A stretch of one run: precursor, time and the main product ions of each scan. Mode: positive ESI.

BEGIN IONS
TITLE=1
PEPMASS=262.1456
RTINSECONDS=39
246.0779 29
245.2107 28
244.1422 24
243.1349 67
227.0566 26
218.9991 24
217.1269 25
197.1287 100
159.0904 30
151.0755 24
133.1038 24
132.1045 26
129.0637 33
116.9636 24
END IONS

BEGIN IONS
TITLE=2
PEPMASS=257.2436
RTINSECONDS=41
257.2434 100
239.9504 57
238.2240 44
224.0883 33
223.1449 33
220.2142 50
219.2112 54
207.1442 60
169.0547 57
163.9800 30
163.0409 58
156.0699 44
121.1047 77
88.8634 39
END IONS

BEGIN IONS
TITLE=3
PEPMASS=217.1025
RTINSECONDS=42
217.1026 100
215.1286 25
215.0585 25
199.9492 28
199.0609 34
198.9794 32
194.0884 44
193.1302 13
193.0058 30
158.0829 27
148.0404 30
112.9733 36
110.9704 24
END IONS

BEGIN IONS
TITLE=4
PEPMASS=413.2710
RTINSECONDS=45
413.2702 100
396.0270 32
383.0724 31
363.1943 24
324.9694 53
310.0193 42
307.2291 36
289.0521 39
275.8442 31
259.0861 36
225.1115 46
140.0792 68
120.0513 42
110.0728 41
END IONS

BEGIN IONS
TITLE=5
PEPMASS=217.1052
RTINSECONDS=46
217.1053 100
215.1227 36
203.1760 36
199.1142 47
187.1258 43
149.1904 23
148.0791 49
141.0443 42
129.1067 36
END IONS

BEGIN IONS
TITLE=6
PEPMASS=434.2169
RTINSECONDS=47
367.1953 49
364.0215 43
343.9528 42
276.1748 46
263.0871 71
229.1591 49
206.1000 100
205.1002 98
202.0542 49
188.0672 92
146.0603 40
136.9288 48
121.0368 47
118.0644 58
END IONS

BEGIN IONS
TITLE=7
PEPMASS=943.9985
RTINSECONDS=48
943.9885 100
922.9896 20
881.8878 30
855.0087 19
696.1857 28
667.9476 17
569.2195 16
565.8721 29
267.0174 19
229.1216 33
227.0920 14
158.0954 21
136.0731 27
116.0680 20
END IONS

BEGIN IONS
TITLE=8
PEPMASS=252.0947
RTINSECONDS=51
249.0625 51
235.1192 48
232.0773 49
223.1478 41
207.1098 100
202.1249 44
195.0934 64
187.1067 39
180.0633 71
167.0860 40
166.0867 28
117.0715 40
113.0304 50
103.0532 49
END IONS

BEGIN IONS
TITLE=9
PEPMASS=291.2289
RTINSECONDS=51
291.2303 45
289.2178 45
288.1324 57
283.3082 38
276.1317 47
273.2159 50
271.2554 46
245.0486 43
188.0799 40
182.0773 38
161.0596 50
160.1343 100
128.1045 49
118.9807 54
END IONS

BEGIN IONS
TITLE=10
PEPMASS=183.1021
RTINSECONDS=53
183.1023 100
181.1680 44
163.0768 36
160.1315 42
145.9243 37
144.0454 48
143.9953 40
143.9601 36
141.9575 52
136.0359 39
125.9916 35
123.0398 36
120.0818 43
119.0459 44
END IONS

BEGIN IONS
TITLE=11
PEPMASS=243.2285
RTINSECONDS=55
229.1096 42
227.0540 56
225.1383 94
225.0756 77
184.0932 100
183.1020 98
153.1227 59
151.1979 44
149.1273 76
135.1159 88
94.1018 26
END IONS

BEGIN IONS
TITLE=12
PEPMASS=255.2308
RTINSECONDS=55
253.1146 100
232.1320 49
229.0704 50
215.2045 45
207.1157 47
195.1324 56
166.8032 44
137.0872 49
135.9918 45
130.9974 48
127.1467 65
120.0753 48
104.0599 49
95.0852 59
END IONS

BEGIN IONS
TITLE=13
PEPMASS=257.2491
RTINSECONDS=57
257.2467 100
255.2343 32
238.9802 36
238.1103 26
237.2205 32
221.1515 20
213.0057 39
203.1164 41
201.1837 16
184.9893 37
183.0696 36
143.1129 18
98.0561 42
91.9766 41
END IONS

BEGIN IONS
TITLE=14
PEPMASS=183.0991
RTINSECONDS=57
183.0975 100
181.0732 29
170.0811 11
165.0879 16
165.0558 18
161.9727 12
159.9728 18
155.9705 14
155.1401 2
155.1067 18
142.0672 23
141.9532 20
125.9824 14
110.0728 13
END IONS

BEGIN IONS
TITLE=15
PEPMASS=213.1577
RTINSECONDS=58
211.1392 42
211.0958 100
195.1407 29
195.0656 28
184.0755 48
169.1246 48
144.0000 39
142.9772 53
125.9846 22
123.9710 41
112.0844 49
110.0352 58
109.0894 46
91.9060 59
END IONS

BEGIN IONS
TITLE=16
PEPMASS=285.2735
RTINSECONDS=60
285.2737 100
283.1203 24
267.1409 21
265.2511 21
249.1469 29
242.9532 23
232.0925 24
227.0775 22
185.0867 21
177.1640 24
157.9777 26
155.1785 24
153.1275 28
115.0751 22
END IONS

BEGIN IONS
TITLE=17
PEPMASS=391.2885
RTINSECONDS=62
389.2278 35
372.1716 32
371.1913 34
303.0881 38
293.1811 33
273.0249 35
254.0685 34
205.0987 67
188.0701 34
172.8460 35
167.0319 31
150.0278 32
149.0211 100
144.0835 33
END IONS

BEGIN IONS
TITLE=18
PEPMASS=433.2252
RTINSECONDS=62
431.2532 31
390.0450 27
341.0114 32
338.1855 32
329.2273 27
273.0512 27
241.1170 34
205.1323 41
205.0964 100
203.0823 26
189.0691 40
188.0663 36
170.0705 31
146.0516 54
END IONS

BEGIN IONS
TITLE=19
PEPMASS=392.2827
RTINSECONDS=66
374.1500 37
352.9395 41
329.1842 25
305.0318 24
303.0121 43
286.0483 28
280.1547 32
269.0800 35
229.0222 27
226.1219 29
205.1097 41
187.0795 31
167.0269 38
149.0224 100
END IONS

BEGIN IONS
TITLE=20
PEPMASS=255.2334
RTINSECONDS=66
247.1311 73
239.1495 71
237.2297 42
234.9819 69
231.0597 100
214.0440 56
213.1917 68
171.0063 60
157.0137 81
149.0689 55
97.1006 65
82.1002 16
END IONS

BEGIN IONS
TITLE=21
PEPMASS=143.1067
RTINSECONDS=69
143.1051 51
140.0650 49
125.0935 100
100.0468 57
99.0916 55
END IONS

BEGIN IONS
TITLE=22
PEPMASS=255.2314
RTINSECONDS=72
253.1495 87
252.9468 60
239.1525 78
239.1279 73
234.9636 58
223.1538 75
196.9715 63
146.0180 65
125.0926 77
121.0608 55
111.1298 75
111.0774 72
99.0460 100
81.0755 50
END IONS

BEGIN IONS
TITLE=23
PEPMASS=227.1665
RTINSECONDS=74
227.1651 54
225.1067 74
213.1219 82
198.1324 72
187.9516 62
184.1267 58
183.1107 87
159.9073 67
155.0645 68
154.9753 64
137.1291 57
136.9660 57
116.0687 100
96.0834 58
END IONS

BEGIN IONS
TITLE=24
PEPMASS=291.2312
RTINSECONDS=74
273.2081 70
245.1390 59
229.1155 68
217.1152 67
209.1311 59
189.1213 61
185.1111 80
181.0536 100
179.0685 64
161.1455 96
147.0443 67
144.1003 81
140.1003 99
126.1142 74
END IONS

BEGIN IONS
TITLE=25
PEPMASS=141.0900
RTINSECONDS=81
141.0915 44
125.0961 100
123.9665 42
123.0633 32
122.9669 24
122.0483 48
121.0298 43
120.0600 44
112.9881 30
107.0843 40
98.9608 33
97.9635 32
97.0594 33
91.9232 32
END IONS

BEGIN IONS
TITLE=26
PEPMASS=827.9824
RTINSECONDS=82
825.9668 100
768.2377 16
738.2783 11
717.8932 11
695.9966 16
693.0018 13
658.9457 11
630.5363 12
581.9299 11
576.9474 14
553.2831 12
541.6599 16
461.1631 11
314.6622 11
END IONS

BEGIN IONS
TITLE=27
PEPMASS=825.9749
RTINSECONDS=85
825.9711 100
785.9966 28
758.8880 22
738.9864 22
723.4761 23
688.4976 19
686.4729 24
638.4517 21
626.4893 22
626.2701 23
620.3126 25
551.0145 21
526.8887 20
123.0397 22
END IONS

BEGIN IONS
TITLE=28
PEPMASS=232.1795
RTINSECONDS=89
230.1604 73
215.1312 78
196.1315 80
192.9917 86
191.9756 92
184.1293 90
171.1103 86
164.9037 73
161.9548 75
158.0402 71
142.0172 100
128.9505 97
104.0273 75
79.0629 75
END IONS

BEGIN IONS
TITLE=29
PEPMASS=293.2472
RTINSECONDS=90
293.2447 100
277.1236 20
249.0401 16
233.1731 16
231.1111 15
229.1185 14
203.9711 18
182.0853 19
166.0970 20
161.1404 47
160.1362 41
153.9166 22
152.0212 24
142.1219 19
END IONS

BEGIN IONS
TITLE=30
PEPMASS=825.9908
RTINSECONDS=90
665.0032 54
581.9340 47
579.9772 47
579.9341 53
538.9764 61
509.9905 49
471.9314 100
449.9125 48
427.8641 50
411.9390 49
361.0051 49
355.9106 78
293.8939 64
263.8997 50
END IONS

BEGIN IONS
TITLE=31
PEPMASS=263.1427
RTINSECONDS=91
261.1362 50
245.0891 44
244.1243 39
244.1141 60
223.0556 35
218.1369 34
217.1298 34
209.1628 38
181.1064 35
174.0544 40
132.1004 100
131.0019 56
128.9868 33
112.9923 36
END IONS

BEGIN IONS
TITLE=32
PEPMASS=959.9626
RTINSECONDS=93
959.9711 100
957.9935 36
957.2339 45
922.0340 35
901.9894 34
785.8851 31
773.1824 46
703.9473 34
695.8598 38
608.1001 37
549.9127 52
514.1158 47
500.9073 32
480.3389 38
END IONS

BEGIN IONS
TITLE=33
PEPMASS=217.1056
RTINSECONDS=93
215.1255 56
215.0146 100
174.9931 43
159.1029 68
148.0112 7
100.9866 45
98.9746 39
END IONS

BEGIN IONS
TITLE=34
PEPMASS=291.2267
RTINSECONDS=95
289.2177 100
273.2110 53
259.9906 47
257.1296 53
248.9302 52
229.0703 56
219.1728 44
182.0739 47
175.9818 66
160.1336 82
159.0753 48
154.8390 55
146.0565 48
123.0397 44
END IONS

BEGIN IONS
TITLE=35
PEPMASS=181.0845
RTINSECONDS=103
170.0629 42
157.0860 32
152.0262 59
141.9605 93
125.0236 59
122.0945 46
99.0420 53
97.9674 100
END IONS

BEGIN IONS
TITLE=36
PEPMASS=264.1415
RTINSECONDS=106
262.1483 86
252.0675 64
245.0952 79
243.9344 64
227.1674 55
221.0359 89
174.0675 88
170.0524 100
161.1328 59
146.0564 89
133.0968 96
131.0018 70
123.0794 68
120.0774 62
END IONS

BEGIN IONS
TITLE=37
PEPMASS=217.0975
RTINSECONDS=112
215.0672 31
201.1103 42
200.9974 35
200.0983 41
183.0961 45
181.0792 41
174.9852 31
170.9750 35
159.0076 33
157.8677 30
153.0930 31
145.0825 40
144.0842 100
132.0587 39
END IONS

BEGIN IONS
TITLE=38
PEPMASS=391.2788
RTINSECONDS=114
389.1908 31
375.2401 37
373.1457 31
351.2737 33
285.1737 34
280.1512 31
279.1552 33
260.8578 36
242.0482 35
215.1343 33
149.0616 41
149.0201 100
132.1067 52
127.1556 39
END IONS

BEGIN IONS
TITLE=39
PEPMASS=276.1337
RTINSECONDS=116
257.2540 22
229.0991 20
229.0069 27
212.1756 21
211.1477 31
206.1027 20
205.1014 100
202.0908 25
188.0706 22
167.1065 23
159.0953 42
147.0418 23
132.0792 23
129.0659 25
END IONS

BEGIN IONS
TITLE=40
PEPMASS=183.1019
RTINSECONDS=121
183.1010 59
181.0969 26
180.0552 31
167.1065 35
166.0533 21
165.0853 26
155.0694 20
153.0486 26
141.9579 100
139.9637 26
137.0918 22
134.0422 24
113.9612 20
109.0581 23
END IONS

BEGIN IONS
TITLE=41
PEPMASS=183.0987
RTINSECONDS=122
183.1000 100
181.1198 31
181.0796 40
165.0869 82
165.0546 12
141.9604 30
138.0372 33
137.0886 72
125.0570 42
109.0935 39
98.9648 50
97.9662 50
END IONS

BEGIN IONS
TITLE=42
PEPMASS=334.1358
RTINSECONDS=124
326.8377 51
316.1287 100
292.2109 64
288.1070 70
284.0155 66
277.2276 54
244.9396 52
241.0677 51
199.1676 55
170.0551 53
168.0728 62
149.0583 59
134.8199 68
130.0719 57
END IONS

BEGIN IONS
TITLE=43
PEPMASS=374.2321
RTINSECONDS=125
374.2360 100
363.1752 37
342.1943 34
336.0699 39
332.1447 40
280.1813 34
260.0517 32
223.0943 46
215.0468 41
200.0730 34
154.1835 36
149.0543 38
122.9515 43
114.0356 30
END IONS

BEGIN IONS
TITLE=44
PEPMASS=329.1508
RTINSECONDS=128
329.1465 100
327.1470 53
321.1451 52
312.1357 39
293.2050 43
290.0316 39
286.2873 39
284.9385 39
264.1242 39
214.1545 42
193.0471 36
149.0567 40
121.0893 51
120.0798 44
END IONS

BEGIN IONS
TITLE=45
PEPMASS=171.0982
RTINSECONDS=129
171.0970 100
169.0547 25
155.1028 22
153.0880 9
146.9742 15
143.0509 23
140.9425 17
132.0038 19
130.0105 27
127.0389 22
111.0060 33
97.0260 23
90.8993 7
88.9516 18
END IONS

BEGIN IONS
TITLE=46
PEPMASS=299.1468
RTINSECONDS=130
297.1265 60
284.1897 53
283.1761 100
281.2340 54
275.2723 55
268.0785 58
261.0667 53
259.0689 66
257.2486 98
239.2385 88
239.1031 55
197.1163 65
167.0139 59
163.0992 57
END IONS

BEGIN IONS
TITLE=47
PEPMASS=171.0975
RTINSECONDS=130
171.0987 100
169.1322 33
169.0502 32
160.0406 26
158.0930 34
155.0991 19
153.0905 31
144.1026 33
142.0552 30
130.0627 33
128.9483 26
125.0591 23
124.1172 26
96.9750 23
END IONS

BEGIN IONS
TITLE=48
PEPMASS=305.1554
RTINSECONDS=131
305.1598 60
287.1128 18
278.1559 17
268.0717 29
259.0642 20
211.0638 17
179.0790 20
170.0601 17
167.0807 17
153.0720 19
138.0629 27
137.0582 100
130.9972 17
94.9648 17
END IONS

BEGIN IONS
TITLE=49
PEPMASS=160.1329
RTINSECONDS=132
160.1307 100
158.1503 25
158.0002 33
141.9582 30
141.1293 14
132.9682 50
125.0569 34
118.0814 30
118.0598 36
114.9236 11
114.0313 30
112.9521 33
106.9896 12
97.0593 42
END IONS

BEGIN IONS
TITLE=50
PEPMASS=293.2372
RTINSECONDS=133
291.2385 19
291.0755 22
273.1565 20
252.0580 22
235.0489 28
233.0855 19
221.9986 25
175.0404 26
173.0580 20
160.1347 19
136.0766 100
107.0493 20
97.0378 24
95.9897 24
END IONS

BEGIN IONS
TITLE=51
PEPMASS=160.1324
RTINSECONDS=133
160.1325 100
142.0837 25
138.0395 24
130.9540 22
97.9664 22
END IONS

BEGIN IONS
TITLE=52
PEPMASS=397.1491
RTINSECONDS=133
397.1446 100
394.4322 38
392.9315 43
389.7189 38
380.1639 40
377.1741 35
376.0733 36
372.1852 47
307.0336 38
271.1734 41
251.0795 41
250.2067 37
213.0986 40
167.0695 64
END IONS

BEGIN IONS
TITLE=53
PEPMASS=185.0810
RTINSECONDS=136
185.0832 100
183.0964 33
178.9859 24
166.0943 29
165.0878 43
153.0549 24
149.1272 25
139.0422 23
125.1326 29
125.0213 27
116.8497 29
111.0387 24
110.0365 31
108.9044 30
END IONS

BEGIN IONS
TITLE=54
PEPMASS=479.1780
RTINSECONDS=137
468.2030 51
397.7435 47
311.1079 60
299.1107 100
283.1372 53
281.0951 69
233.1123 58
227.0988 94
221.0787 81
209.0849 76
153.0487 68
145.0503 71
139.0398 47
114.1014 53
END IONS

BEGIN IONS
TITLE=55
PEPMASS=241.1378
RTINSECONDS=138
241.1417 98
239.1955 50
239.1231 51
223.2280 57
223.0942 51
204.0079 84
197.1272 100
179.1030 50
177.1348 72
173.1261 62
170.9698 53
160.1288 49
132.1044 52
130.0513 78
END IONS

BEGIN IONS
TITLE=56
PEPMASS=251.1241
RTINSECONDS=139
251.1245 100
249.2128 18
235.1313 22
229.1545 18
194.9709 23
191.0997 18
187.8587 21
177.0977 19
161.1100 23
150.0716 21
136.0056 23
97.0260 17
91.0474 20
76.9517 22
END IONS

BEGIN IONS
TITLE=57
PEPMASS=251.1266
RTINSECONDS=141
251.1237 100
249.1112 20
233.0241 18
229.9898 18
229.0280 22
220.0753 19
218.0986 26
210.0790 22
206.0712 21
197.1223 23
170.0212 18
143.0557 30
112.0275 24
110.0706 21
END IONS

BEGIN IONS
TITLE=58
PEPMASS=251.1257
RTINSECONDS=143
251.1248 100
245.1389 11
238.0739 8
233.1306 12
215.9788 13
210.0416 12
209.0908 9
205.1068 11
203.1277 9
179.0019 9
163.1145 10
154.0920 8
127.0345 8
121.0389 10
END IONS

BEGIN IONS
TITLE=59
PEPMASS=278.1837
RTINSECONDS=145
276.1778 85
268.8122 98
257.1263 89
255.0211 69
241.1183 80
221.0891 90
221.0359 75
219.1255 71
215.8061 100
184.9350 77
171.1259 98
158.9623 72
150.0229 82
130.9995 67
END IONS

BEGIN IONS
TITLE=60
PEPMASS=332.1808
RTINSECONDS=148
330.6769 49
330.2475 46
330.1487 46
318.1631 50
315.2057 42
292.8539 55
215.1075 41
201.1227 44
197.8634 49
172.1167 49
162.0766 100
156.1742 55
149.1368 41
132.0792 43
END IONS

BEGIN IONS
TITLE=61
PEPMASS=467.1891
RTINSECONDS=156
467.1873 100
464.8972 12
447.2127 12
440.9886 11
436.4614 13
414.1960 13
364.8420 11
362.8793 11
319.1225 11
251.1299 11
225.1083 10
164.9907 11
144.0811 12
127.0008 11
END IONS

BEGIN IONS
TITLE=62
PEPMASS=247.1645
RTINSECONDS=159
245.0952 29
237.1376 34
231.1322 34
217.1503 34
211.1304 34
204.0847 38
203.0681 39
185.0298 43
184.0564 38
173.1299 64
161.0645 36
160.1323 100
152.0629 35
143.0009 39
END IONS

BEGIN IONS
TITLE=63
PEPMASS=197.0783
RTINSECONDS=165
197.0764 100
195.0932 20
184.0402 20
174.0386 24
163.0712 18
162.0485 22
161.0695 27
155.1015 22
154.9826 15
149.0615 21
141.9509 21
138.9553 17
133.0944 20
124.9656 19
END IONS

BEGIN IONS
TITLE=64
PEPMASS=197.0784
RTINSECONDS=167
197.0791 100
195.1182 40
166.0353 37
153.0437 32
152.9673 28
133.0990 30
125.0947 15
119.0414 24
96.9671 26
90.0625 26
END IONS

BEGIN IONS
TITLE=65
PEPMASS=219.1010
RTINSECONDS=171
219.1042 100
217.0994 96
215.0145 39
203.1049 47
189.0925 87
188.0252 53
183.1045 39
174.0570 41
133.0991 46
129.0681 46
122.1120 44
120.0795 45
115.0495 36
96.0131 38
END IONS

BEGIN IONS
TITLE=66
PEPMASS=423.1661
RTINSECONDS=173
421.2145 46
420.4123 50
420.2198 50
417.6582 47
405.1931 61
386.2181 54
371.1989 54
241.1108 46
227.0995 46
224.1001 100
221.1128 49
210.1107 50
209.1003 47
167.0782 52
END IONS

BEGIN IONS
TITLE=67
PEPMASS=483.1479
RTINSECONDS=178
481.0193 43
475.5568 39
463.7091 55
443.8812 48
439.7564 40
439.4977 52
439.2181 40
355.6814 42
344.0977 40
231.0687 42
199.0616 58
182.0574 66
181.0473 100
153.0524 58
END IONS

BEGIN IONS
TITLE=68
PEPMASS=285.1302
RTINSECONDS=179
285.1310 100
283.1490 30
283.1036 21
245.9184 19
244.9986 18
211.0725 18
209.1137 18
188.1152 20
157.1233 18
149.1222 19
138.0629 20
137.0591 17
125.0546 18
123.0375 18
END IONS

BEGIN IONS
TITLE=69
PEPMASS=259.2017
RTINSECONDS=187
257.1646 69
257.0688 86
244.8896 76
235.9652 93
225.1501 100
218.9754 81
197.0552 88
193.1217 71
169.0986 71
160.1315 83
117.8458 97
109.0990 74
99.0459 69
91.0569 90
END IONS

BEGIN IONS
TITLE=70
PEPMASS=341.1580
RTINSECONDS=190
341.1538 100
306.1692 25
293.0936 22
281.1313 24
248.1457 24
239.9810 23
205.1209 23
183.1045 22
181.0477 25
163.0737 37
153.0683 22
143.0747 22
110.0372 24
103.0491 22
END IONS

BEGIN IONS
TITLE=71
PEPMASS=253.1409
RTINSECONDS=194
253.1427 100
251.1247 23
233.1093 26
233.0758 26
217.1591 37
217.0946 30
209.0735 26
193.1024 30
174.0597 36
153.1693 34
141.9794 37
135.1158 18
115.0516 37
102.0595 29
END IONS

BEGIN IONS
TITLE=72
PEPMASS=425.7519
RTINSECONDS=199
412.2096 92
395.2270 61
391.1219 61
379.1556 62
360.2038 61
298.1673 62
295.2157 69
294.1634 95
292.0780 61
265.1408 100
237.1284 61
211.1333 62
166.0867 63
151.0779 62
END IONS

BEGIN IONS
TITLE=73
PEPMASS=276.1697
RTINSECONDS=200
267.0920 30
259.1248 29
258.0814 31
257.2540 30
257.1407 27
257.0784 36
233.1761 48
233.0728 34
232.1759 100
221.1779 27
217.1209 28
208.0703 38
205.1666 28
173.0240 26
END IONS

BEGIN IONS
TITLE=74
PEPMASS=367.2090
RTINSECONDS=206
367.2083 100
365.1997 27
365.1258 33
329.1437 13
306.1481 13
294.2655 16
277.0813 15
267.1601 13
251.1455 14
251.1220 20
189.0991 17
161.1326 18
153.0534 16
107.0883 15
END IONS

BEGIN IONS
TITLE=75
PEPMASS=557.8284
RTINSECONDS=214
557.8340 100
555.3508 32
555.2949 32
554.9786 31
518.9420 45
416.1830 31
320.1686 31
296.1808 32
295.1609 32
235.0336 37
210.0761 34
199.1253 32
136.0753 34
102.0655 38
END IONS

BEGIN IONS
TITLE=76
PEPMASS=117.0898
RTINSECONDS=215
117.0912 100
115.0494 7
98.9567 28
END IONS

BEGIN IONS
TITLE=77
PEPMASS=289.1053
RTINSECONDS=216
255.1736 59
252.0737 100
249.1454 71
218.0838 70
213.8021 59
201.0396 61
160.1317 71
156.0846 71
150.0131 57
145.1246 64
127.0792 61
116.1064 63
110.0956 83
94.0226 77
END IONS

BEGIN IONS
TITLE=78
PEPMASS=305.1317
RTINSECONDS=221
305.1293 100
289.2953 28
289.1497 35
280.1010 27
269.1743 70
251.0793 28
247.0025 28
189.1292 38
187.7713 35
179.0709 43
152.0554 29
151.0043 27
137.0637 29
134.0651 31
END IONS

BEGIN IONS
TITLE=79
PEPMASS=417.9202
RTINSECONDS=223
416.2394 79
415.2013 69
383.2120 60
383.1523 65
380.2024 67
265.1665 60
261.1469 59
243.1519 65
208.1304 62
199.1241 58
192.1189 60
177.1125 100
159.0852 65
146.0896 66
END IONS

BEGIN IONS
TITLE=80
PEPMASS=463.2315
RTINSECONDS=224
463.2329 40
409.1996 37
349.1811 100
318.1240 33
308.1719 70
307.1703 56
283.1688 42
265.1471 38
233.0787 34
174.0608 42
131.0490 76
121.1002 29
107.0491 63
97.0260 27
END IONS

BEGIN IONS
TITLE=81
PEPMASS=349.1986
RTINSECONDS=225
349.1974 100
347.6795 21
313.1562 19
283.1640 20
279.1161 22
260.0932 22
251.0542 20
240.1352 19
233.1578 24
211.1303 25
197.0524 20
192.1025 21
168.0598 21
164.1430 22
END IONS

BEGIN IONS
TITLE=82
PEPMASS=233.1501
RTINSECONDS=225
233.1526 100
222.1024 41
215.9699 33
214.0904 37
203.0652 34
202.1191 38
190.0748 45
187.0739 33
185.0839 36
170.1147 38
145.0623 37
137.9647 35
134.1113 34
120.0381 35
END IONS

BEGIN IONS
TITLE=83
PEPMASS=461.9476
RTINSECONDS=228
459.7662 65
455.6785 65
413.7465 81
309.1890 61
287.1702 70
243.1538 100
233.1579 60
189.0445 65
177.1115 74
175.1010 69
146.0877 60
125.0970 62
124.0795 69
83.0479 58
END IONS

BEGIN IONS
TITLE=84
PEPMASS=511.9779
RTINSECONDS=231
509.6533 57
509.3065 76
509.2589 100
481.2697 52
455.6530 56
331.8580 51
309.1938 62
276.1547 52
265.1623 68
243.1493 92
221.1411 92
210.1136 51
199.1228 73
133.0829 67
END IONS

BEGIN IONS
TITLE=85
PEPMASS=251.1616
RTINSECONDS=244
251.1600 100
249.1185 15
233.1517 10
233.0848 13
232.0717 10
214.1078 13
175.0035 10
158.9949 12
150.8235 14
149.9595 11
131.0018 15
120.0947 14
118.1506 11
107.0863 12
END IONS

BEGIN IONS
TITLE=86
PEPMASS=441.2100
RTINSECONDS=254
441.2137 100
439.2122 11
438.6884 9
438.2092 9
435.9083 10
387.0750 8
385.2211 8
359.1768 10
353.1746 8
347.2155 11
290.1389 11
286.7957 8
210.1193 9
155.0990 7
END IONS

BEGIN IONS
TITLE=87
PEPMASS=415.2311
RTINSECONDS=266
415.2287 100
413.2648 14
351.1393 13
329.2742 11
319.9229 12
279.2591 11
239.1369 17
227.1339 17
182.0583 12
179.1057 11
171.1034 13
139.0515 11
125.0925 12
97.0979 11
END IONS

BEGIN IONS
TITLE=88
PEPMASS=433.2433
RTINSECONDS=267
416.2347 30
415.2316 100
397.2226 30
382.1338 9
247.1466 9
246.1417 13
245.1378 52
228.1294 16
227.1251 46
227.0504 12
213.2147 9
206.8777 11
181.0634 9
125.0925 15
END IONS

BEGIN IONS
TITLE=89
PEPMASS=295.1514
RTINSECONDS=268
295.1524 60
293.2457 96
293.1299 41
269.1483 42
257.2491 41
251.1582 46
233.0514 52
183.0910 49
177.0473 45
170.8812 49
165.0826 41
160.1321 100
118.9611 41
84.9853 40
END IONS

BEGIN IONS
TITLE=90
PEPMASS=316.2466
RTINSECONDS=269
316.2477 100
301.1956 39
299.2851 38
296.1396 46
264.1111 41
259.1471 38
257.1719 79
229.8781 49
171.1051 46
135.0047 37
127.0747 43
126.0604 45
123.0816 41
107.0479 45
END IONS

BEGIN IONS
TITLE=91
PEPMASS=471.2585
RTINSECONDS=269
471.2522 100
460.2184 42
418.1422 49
373.2800 50
369.9268 58
359.2410 59
339.3943 56
324.1587 42
312.0125 53
265.1471 46
227.1763 54
209.0849 40
160.0683 44
111.0773 39
END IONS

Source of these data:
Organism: Homo sapiens
Acquired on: maXis
Sample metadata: material: skin swab; method: electrospray ionization (positive), C18 reverse phase, maXis Impact; clinical group: healthy; extract: ethanol-water (1:1)
Project: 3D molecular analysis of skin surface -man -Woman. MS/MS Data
